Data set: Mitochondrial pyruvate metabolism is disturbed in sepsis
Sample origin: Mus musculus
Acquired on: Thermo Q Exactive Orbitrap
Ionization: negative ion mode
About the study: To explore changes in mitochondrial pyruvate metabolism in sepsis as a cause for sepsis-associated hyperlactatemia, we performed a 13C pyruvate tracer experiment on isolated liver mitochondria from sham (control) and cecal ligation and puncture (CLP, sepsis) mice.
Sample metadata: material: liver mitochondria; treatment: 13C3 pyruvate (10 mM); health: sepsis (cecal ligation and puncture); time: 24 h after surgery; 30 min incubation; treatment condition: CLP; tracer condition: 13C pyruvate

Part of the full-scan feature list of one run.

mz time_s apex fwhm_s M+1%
634.578 1906 1.2e6 10 46
369.239 1906 1.2e6 83 18
255.223 1906 8.9e5 10 -
651.604 1906 6.9e5 9 44
476.278 1906 6.6e5 55 -
435.335 1906 5.2e5 21 -
394.262 1906 4.8e5 44 -
891.527 1906 3.7e5 10 72
291.208 1906 3.5e5 11 -
779.569 1907 4.8e5 13 48
611.537 1907 3.1e5 11 -
587.508 1908 8.4e6 14 39
355.294 1908 4.7e6 14 -
315.252 1908 8.0e5 13 -
301.237 1908 6.5e5 14 -
239.059 1908 5.2e5 12 -
601.523 1908 2.7e6 14 37
337.234 1908 1.8e6 16 -
365.235 1908 7.7e5 14 -
354.263 1908 5.1e5 15 -
116.928 1909 8.4e6 123 -
99.926 1909 4.4e6 273 -
367.242 1909 3.1e6 66 19
701.593 1909 2.7e6 14 48
128.950 1909 1.4e6 183 -
381.258 1909 1.2e6 47 -
114.934 1909 4.3e5 130 -
102.932 1909 4.2e5 154 -
653.583 1909 3.7e5 12 -
116.921 1909 5.0e6 280 8
511.473 1909 4.1e6 11 -
117.919 1909 1.4e6 247 -
356.298 1909 9.2e5 14 -
85.029 1909 8.0e5 10 -
533.455 1909 7.2e5 13 38
673.394 1909 6.5e5 122 -
351.219 1909 5.6e5 13 -
504.393 1909 4.5e5 20 -
530.373 1909 4.3e5 14 -
413.373 1909 3.9e5 35 -
659.547 1909 3.5e5 16 -
554.418 1909 3.1e5 31 -
325.183 1910 3.2e5 40 -
184.007 1910 3.4e5 291 -
255.241 1911 1.4e6 9 -
255.245 1911 5.1e5 5 -
414.357 1912 4.0e5 12 -
338.237 1912 3.4e5 15 -
255.243 1913 5.0e5 13 -
455.421 1913 1.3e6 12 33
398.290 1913 3.4e5 20 -
558.420 1914 5.8e5 195 -
440.348 1914 4.6e5 14 -
486.391 1915 9.5e5 17 23
85.029 1915 8.4e5 2 -
393.293 1915 6.6e5 30 -
426.369 1915 3.4e5 22 -
133.924 1916 5.0e5 71 -
429.324 1916 3.7e5 21 -
425.337 1916 2.0e6 16 25
393.284 1917 1.3e6 253 24
98.939 1917 6.9e5 190 -
559.308 1917 4.8e5 55 -
108.996 1917 3.0e6 306 -
131.944 1917 2.9e6 490 6
439.317 1917 1.8e6 14 32
110.976 1917 1.3e6 294 -
85.029 1917 8.6e5 6 -
328.284 1917 4.9e5 14 -
215.032 1917 3.4e5 59 -
568.506 1918 6.6e5 10 45
147.030 1919 4.5e5 25 -
212.070 1919 5.8e5 18 -
326.268 1920 1.6e6 13 22
473.359 1920 8.1e5 17 30
407.309 1920 3.5e5 4 -
381.347 1920 1.3e6 16 -
583.352 1921 1.5e6 214 -
346.284 1922 1.3e6 29 -
417.324 1922 6.5e5 14 -
509.432 1922 3.5e5 30 -
441.369 1923 1.2e6 18 28
147.030 1923 4.1e5 17 -
452.337 1923 4.0e5 20 -
481.400 1923 1.4e6 16 29
528.438 1923 3.6e5 72 -
468.417 1924 3.9e5 64 -
382.350 1924 3.5e5 15 -
439.353 1924 3.2e5 22 -
558.402 1925 6.2e5 16 -
492.380 1925 4.4e5 20 -
337.321 1927 4.6e6 14 22
499.330 1927 1.1e6 18 -
397.342 1927 6.3e5 20 -
501.327 1927 3.5e5 18 -
407.309 1927 3.2e5 7 -
373.297 1927 3.2e5 12 -
584.355 1927 5.0e5 211 -
613.523 1927 4.6e5 13 36
523.375 1928 1.7e6 21 34
346.284 1928 1.3e6 4 -
539.370 1929 8.2e5 17 -
407.300 1929 5.9e5 246 -
321.253 1929 4.1e5 17 -
500.334 1929 4.0e5 17 -
377.271 1929 1.5e6 241 -
401.337 1930 1.1e6 28 -
407.309 1930 3.4e5 2 -
532.385 1931 8.3e5 17 28
314.269 1931 3.5e5 12 -
212.080 1931 4.8e5 5 -
508.375 1932 3.6e5 224 -
346.284 1932 1.5e6 7 -
523.331 1933 3.6e5 200 -
85.029 1935 8.1e5 8 -
393.293 1935 6.1e5 5 -
265.228 1935 3.5e5 19 -
407.309 1936 3.7e5 9 -
393.347 1937 2.8e6 17 -
453.369 1937 1.1e6 51 -
456.416 1937 4.4e5 35 -
569.510 1937 3.3e5 13 -
422.337 1938 3.2e5 14 -
568.506 1939 1.0e6 13 -
394.351 1939 7.3e5 18 -
393.293 1939 5.7e5 3 -
597.368 1939 5.2e5 171 -
492.417 1939 4.1e5 16 -
454.372 1939 3.4e5 49 -
531.474 1939 6.2e5 19 30
417.332 1940 8.5e5 17 27
427.353 1940 5.7e5 31 -
523.411 1940 3.7e5 31 -
346.284 1942 1.4e6 7 -
396.311 1942 3.8e5 17 -
393.293 1943 5.6e5 5 -
147.030 1943 3.6e5 7 -
212.070 1944 6.6e5 35 -
469.437 1945 9.3e5 13 35
473.395 1946 4.5e5 20 -
339.300 1947 1.0e6 57 -
269.248 1947 2.1e6 26 19
346.284 1947 1.5e6 4 -
393.293 1947 5.4e5 7 -
536.443 1947 5.3e5 16 -
333.263 1947 3.3e5 166 -
457.400 1948 9.6e6 18 29
299.269 1948 9.2e5 18 -
443.384 1948 8.2e5 44 -
75.009 1948 1.7e6 22 -
433.356 1948 9.0e5 17 -
407.309 1948 3.4e5 12 -
325.321 1949 8.1e5 17 24
147.030 1949 5.0e5 6 -
161.046 1951 8.1e6 7 -
98.061 1951 5.8e5 25 -
393.292 1951 5.3e5 12 -
455.421 1952 1.8e6 16 26
534.464 1952 9.2e5 15 36
329.198 1952 7.1e5 15 23
415.305 1952 4.0e5 14 -
469.265 1952 3.9e5 54 -
470.404 1953 3.8e5 16 -
353.315 1954 4.6e6 14 22
346.285 1955 1.5e6 7 -
469.401 1955 1.3e6 14 -
487.375 1955 1.1e6 21 -
393.293 1955 6.3e5 14 -
514.459 1957 4.6e5 39 -
553.386 1957 2.0e6 22 -
463.327 1957 1.7e6 213 -
346.284 1957 1.4e6 2 13
85.030 1957 7.7e5 37 -
609.321 1957 5.2e5 19 -
488.378 1957 3.6e5 21 -
554.390 1959 6.7e5 21 -
539.370 1959 5.2e5 19 -
323.305 1959 8.4e5 21 22
341.315 1959 7.8e5 20 -
383.326 1959 5.0e5 21 -
540.365 1959 4.4e5 24 -
464.331 1959 4.0e5 135 -
161.045 1960 7.7e6 7 -
513.346 1960 2.3e6 23 29
75.009 1960 1.8e6 30 -
346.284 1960 1.5e6 3 -
147.030 1961 4.1e5 3 -
394.331 1961 8.7e5 16 30
454.353 1962 5.3e5 29 -
407.309 1962 3.3e5 16 -
432.384 1962 9.9e5 17 31
212.070 1965 7.1e5 26 -
415.353 1966 3.7e5 33 -
537.391 1966 4.3e6 23 33
147.030 1966 3.9e5 6 -
161.046 1967 8.0e6 7 -
455.384 1967 7.7e6 18 27
431.340 1967 1.9e6 16 28
403.306 1967 4.5e5 111 -
637.418 1969 3.6e5 130 -
